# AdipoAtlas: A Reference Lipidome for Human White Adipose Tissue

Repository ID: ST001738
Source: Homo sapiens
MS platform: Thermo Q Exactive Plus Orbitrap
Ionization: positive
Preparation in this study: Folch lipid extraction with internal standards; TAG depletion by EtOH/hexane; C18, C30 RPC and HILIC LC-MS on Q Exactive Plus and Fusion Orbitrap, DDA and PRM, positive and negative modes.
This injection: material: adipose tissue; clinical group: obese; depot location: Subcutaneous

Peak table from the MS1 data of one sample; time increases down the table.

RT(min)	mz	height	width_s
3.89	653.427	1.5e6	2
3.89	744.554	1.5e6	2
3.89	368.425	1.1e6	2
3.89	152.082	1.1e6	9
3.89	754.574	9.4e5	2
3.89	496.348	8.9e5	2
3.89	794.570	7.2e5	2
3.89	675.440	6.8e5	2
3.89	746.570	6.7e5	3
3.89	288.290	4.7e5	3
3.89	774.542	4.6e5	2
3.93	357.236	3.4e6	3
3.93	211.012	3.2e6	2
3.93	165.051	2.7e6	2
3.93	272.258	2.7e6	2
3.93	202.994	1.8e6	2
3.93	183.062	1.6e6	2
3.93	158.973	1.5e6	2
3.93	161.968	6.1e5	2
3.93	203.996	5.7e5	2
3.93	201.997	5.3e5	2
3.93	170.129	4.9e5	3
3.93	201.072	4.5e5	2
3.93	300.290	4.5e5	2
3.94	740.523	3.5e6	2
3.94	199.999	3.3e6	2
3.94	726.545	3.2e6	2
3.94	750.543	3.1e6	2
3.94	696.438	2.6e6	2
3.94	730.576	2.1e6	2
3.94	298.347	2.0e6	2
3.94	766.538	1.9e6	2
3.94	746.571	1.9e6	2
3.94	701.393	1.8e6	3
3.94	780.459	1.7e6	2
3.94	332.331	1.6e6	2
3.94	276.269	1.5e6	2
3.94	785.414	1.3e6	3
3.94	742.539	1.2e6	2
3.94	722.511	1.2e6	2
